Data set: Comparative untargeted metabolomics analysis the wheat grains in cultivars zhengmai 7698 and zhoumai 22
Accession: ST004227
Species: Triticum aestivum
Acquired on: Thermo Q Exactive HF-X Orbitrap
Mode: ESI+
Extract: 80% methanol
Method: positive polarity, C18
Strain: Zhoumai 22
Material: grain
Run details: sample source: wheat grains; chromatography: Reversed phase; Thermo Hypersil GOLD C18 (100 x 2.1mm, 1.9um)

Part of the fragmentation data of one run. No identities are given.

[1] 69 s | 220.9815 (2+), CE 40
58.0659 (I=66); 100.9755 (I=23); 118.9861 (I=35); 128.9700 (I=17); 136.9966 (I=22); 146.9806 (I=32); 156.9651 (I=38); 164.9915 (I=51);
174.9758 (I=91); 175.9770 (I=17); 184.9597 (I=19); 192.9866 (I=190); 193.9874 (I=24); 202.9708 (I=219); 203.9724 (I=37); 218.9839 (I=12);
220.9813 (I=1000); 234.9971 (I=20)

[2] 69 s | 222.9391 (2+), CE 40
133.1013 (I=159); 158.9619 (I=91); 166.9890 (I=101); 176.9333 (I=240); 176.9726 (I=171); 180.9606 (I=91); 186.9182 (I=117); 194.9446 (I=120);
194.9841 (I=499); 198.0372 (I=91); 204.9287 (I=1000); 204.9678 (I=474); 205.9300 (I=98); 208.9550 (I=701); 215.4421 (I=183); 220.9817 (I=144);
225.0431 (I=281); 241.0565 (I=117)

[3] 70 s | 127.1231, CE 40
68.9828 (I=347); 86.9932 (I=302); 99.0295 (I=336); 105.0035 (I=124); 117.0398 (I=1000); 118.0410 (I=80)

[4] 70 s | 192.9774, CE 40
68.9828 (I=86); 84.9601 (I=218); 86.9931 (I=266); 102.9691 (I=140); 105.0035 (I=268); 118.9428 (I=103); 128.9686 (I=119); 132.9794 (I=1000);
136.9529 (I=109); 146.9798 (I=199); 146.9965 (I=92); 147.0504 (I=232); 150.9898 (I=263); 164.9912 (I=597); 165.0079 (I=99); 174.9753 (I=271);
178.9572 (I=118); 178.9846 (I=125)

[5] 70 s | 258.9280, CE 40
59.0319 (I=96); 75.0266 (I=61); 84.9603 (I=61); 86.9932 (I=58); 91.0579 (I=57); 134.9987 (I=57); 162.9937 (I=81); 172.9783 (I=101);
190.9889 (I=261); 200.9733 (I=184); 212.9574 (I=58); 214.9377 (I=60); 218.9837 (I=1000); 230.9686 (I=67); 240.9161 (I=80); 240.9531 (I=93);
245.2294 (I=169); 258.9278 (I=137)

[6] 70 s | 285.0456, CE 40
57.0706 (I=44); 58.9332 (I=63); 93.0363 (I=62); 181.0496 (I=1000); 182.0530 (I=43); 190.9893 (I=91); 216.2601 (I=67); 239.0384 (I=46);
241.0558 (I=65); 242.0564 (I=106); 242.9614 (I=90); 256.8776 (I=101); 256.9297 (I=46); 267.0345 (I=123); 270.0514 (I=74); 270.9545 (I=175);
274.9407 (I=74); 285.0442 (I=319)

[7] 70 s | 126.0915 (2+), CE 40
68.9828 (I=230); 86.9932 (I=285); 99.0295 (I=202); 105.0036 (I=241); 117.0398 (I=1000); 126.0917 (I=45); 135.0502 (I=459); 145.0345 (I=166)

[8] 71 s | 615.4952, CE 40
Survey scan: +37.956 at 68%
215.9489 (I=265); 215.9748 (I=1000); 300.9441 (I=176); 300.9798 (I=217); 318.3206 (I=122); 487.9226 (I=128); 615.4946 (I=307)

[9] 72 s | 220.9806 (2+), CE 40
58.0659 (I=375); 84.0816 (I=27); 104.1074 (I=28); 118.9858 (I=30); 136.9966 (I=31); 146.9810 (I=29); 148.0760 (I=28); 156.9656 (I=37);
164.9335 (I=28); 164.9917 (I=46); 174.9761 (I=83); 192.9870 (I=200); 193.9874 (I=40); 202.9709 (I=174); 203.9724 (I=31); 206.9262 (I=28);
219.2332 (I=31); 220.9815 (I=1000)

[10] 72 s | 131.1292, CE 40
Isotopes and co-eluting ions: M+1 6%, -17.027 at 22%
55.9352 (I=583); 55.9459 (I=150); 58.0557 (I=131); 70.9806 (I=159); 72.9377 (I=241); 84.0813 (I=152); 84.9602 (I=1000); 85.0844 (I=567);
88.9906 (I=182); 90.9480 (I=122); 105.9349 (I=190); 107.0009 (I=150); 110.8698 (I=121); 117.9460 (I=117)

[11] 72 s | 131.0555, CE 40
55.9351 (I=562); 72.9376 (I=338); 84.0814 (I=170); 84.9603 (I=1000); 85.0847 (I=671); 88.9908 (I=153); 90.9480 (I=105); 93.0638 (I=98);
102.9707 (I=120); 103.9213 (I=91); 107.0008 (I=211); 117.9457 (I=170)

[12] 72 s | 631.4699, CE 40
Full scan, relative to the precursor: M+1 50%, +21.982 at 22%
300.9737 (I=1000); 368.7705 (I=716); 615.9713 (I=739)
